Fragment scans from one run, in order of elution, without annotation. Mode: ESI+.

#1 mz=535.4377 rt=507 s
# Big peaks (above 30% of base peak)
123.114, 199.085, 223.125, 235.199, 251.075, 265.963, 270.241, 280.264, 281.157, 533.412

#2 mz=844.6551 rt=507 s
# Big peaks (above 30% of base peak)
226.951, 807.527, 814.568, 840.535, 841.048, 841.600, 841.656, 842.568, 842.590, 843.082

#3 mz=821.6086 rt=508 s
# Big peaks (above 30% of base peak)
233.070, 495.289, 709.416, 710.406, 711.447, 817.533, 818.578, 818.817, 819.539, 819.585

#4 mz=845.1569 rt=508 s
# Mid-size peaks (5-30%)
780.601, 827.533, 841.565, 841.860, 842.385, 842.573, 842.697, 842.898
# Big peaks (above 30% of base peak)
226.948, 843.589

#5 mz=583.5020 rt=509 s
# Big peaks (above 30% of base peak)
105.066, 293.207, 311.188, 317.166, 331.222, 341.210, 352.410, 425.334, 580.420, 581.436

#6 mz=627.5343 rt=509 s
# Mid-size peaks (5-30%)
347.223, 624.453, 625.932
# Big peaks (above 30% of base peak)
313.196, 345.203, 346.208, 371.242, 372.245, 625.425, 625.463

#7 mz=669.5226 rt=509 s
# Mid-size peaks (5-30%)
197.975, 647.766, 654.205, 666.920, 667.964
# Big peaks (above 30% of base peak)
226.952, 265.964, 417.219, 666.455, 667.459

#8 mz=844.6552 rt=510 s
# Mid-size peaks (5-30%)
265.965, 305.170, 465.763, 561.415, 760.498, 822.245
# Big peaks (above 30% of base peak)
830.007, 840.577, 841.594, 842.587

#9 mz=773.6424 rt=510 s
# Big peaks (above 30% of base peak)
158.965, 226.954, 359.241, 417.229, 501.271, 615.388, 770.597, 771.505, 771.553, 771.960

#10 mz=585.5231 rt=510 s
# Mid-size peaks (5-30%)
226.956, 265.968, 301.139, 303.169, 329.198, 331.188, 333.212, 582.452
# Big peaks (above 30% of base peak)
317.171, 583.455

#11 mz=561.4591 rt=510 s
# Big peaks (above 30% of base peak)
175.120, 275.122, 275.194, 278.145, 279.154, 493.382, 511.253, 545.457, 559.399, 559.512

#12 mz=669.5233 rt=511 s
# Big peaks (above 30% of base peak)
226.949, 417.222, 666.471, 666.751, 666.763, 667.102, 667.451, 667.474, 667.487, 667.957

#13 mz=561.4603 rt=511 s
# Big peaks (above 30% of base peak)
185.109, 219.100, 260.229, 277.143, 279.157, 419.316, 500.426, 507.013, 559.411, 559.898

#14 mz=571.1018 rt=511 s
# Mid-size peaks (5-30%)
318.169, 395.366, 396.438, 568.425, 569.410
# Big peaks (above 30% of base peak)
315.156, 316.159, 319.186, 568.467, 569.460

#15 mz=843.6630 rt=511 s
# Big peaks (above 30% of base peak)
226.954, 265.954, 647.079, 774.580, 813.028, 839.563, 839.618, 840.580, 841.599, 841.672

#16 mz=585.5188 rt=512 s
# Big peaks (above 30% of base peak)
205.072, 226.955, 249.192, 301.141, 302.146, 317.172, 327.188, 352.303, 583.446, 583.624

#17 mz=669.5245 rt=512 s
# Big peaks (above 30% of base peak)
158.966, 226.952, 265.965, 361.232, 653.676, 665.950, 666.787, 667.447, 667.488, 667.953

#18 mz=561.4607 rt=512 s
# Big peaks (above 30% of base peak)
207.007, 318.218, 332.374, 459.296, 466.217, 471.755, 559.396, 559.431, 559.547, 559.885

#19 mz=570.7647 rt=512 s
# Mid-size peaks (5-30%)
159.963, 303.227, 362.914, 417.340, 515.357, 548.839, 558.722
# Big peaks (above 30% of base peak)
226.949, 315.157, 316.157

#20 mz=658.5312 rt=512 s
# Mid-size peaks (5-30%)
173.149, 214.154, 233.078, 429.285, 591.415, 654.494, 656.521
# Big peaks (above 30% of base peak)
401.231, 402.233, 655.488

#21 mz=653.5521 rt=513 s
# Mid-size peaks (5-30%)
240.122, 313.190, 317.171, 371.237, 372.244, 433.241, 650.663, 651.469, 651.515
# Big peaks (above 30% of base peak)
401.234

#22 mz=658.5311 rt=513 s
# Mid-size peaks (5-30%)
173.155, 174.157, 369.263, 457.323, 634.752, 654.944, 655.461, 656.488
# Big peaks (above 30% of base peak)
401.231, 402.235

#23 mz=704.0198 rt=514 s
# Mid-size peaks (5-30%)
226.951, 362.927, 365.131, 417.226, 670.969, 701.501, 702.497
# Big peaks (above 30% of base peak)
669.465, 669.969, 670.466

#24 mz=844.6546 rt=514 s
# Big peaks (above 30% of base peak)
226.953, 501.417, 775.573, 803.857, 810.795, 820.555, 841.586, 842.553, 842.606, 842.618

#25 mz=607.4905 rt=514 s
# Big peaks (above 30% of base peak)
172.097, 185.932, 265.967, 363.260, 433.341, 470.333, 471.332, 566.434, 605.438, 605.496

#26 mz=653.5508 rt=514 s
# Mid-size peaks (5-30%)
139.075, 225.114, 226.952, 337.103, 402.225, 631.438, 651.498
# Big peaks (above 30% of base peak)
371.241, 401.229, 650.495

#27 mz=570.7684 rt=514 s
# Mid-size peaks (5-30%)
277.167, 305.205, 417.322
# Big peaks (above 30% of base peak)
301.219, 315.158, 316.164, 417.364, 547.042, 567.434, 568.446

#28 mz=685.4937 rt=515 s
# Big peaks (above 30% of base peak)
181.006, 401.229, 402.239, 403.244, 417.220, 429.269, 619.424, 682.562, 683.476, 683.542

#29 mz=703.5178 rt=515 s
# Mid-size peaks (5-30%)
158.961, 226.952, 261.112, 417.221, 670.972, 701.499, 703.509
# Big peaks (above 30% of base peak)
669.468, 669.968, 670.467

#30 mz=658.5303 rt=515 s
# Mid-size peaks (5-30%)
231.196, 243.173, 654.999
# Big peaks (above 30% of base peak)
185.134, 369.265, 401.233, 402.232, 654.943, 655.460, 656.488

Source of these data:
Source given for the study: LapTop
Mass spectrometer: maXis
Study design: 47 runs from 96-well plate positions, measured on a maXis instrument.
Title: LapTop v2
Repository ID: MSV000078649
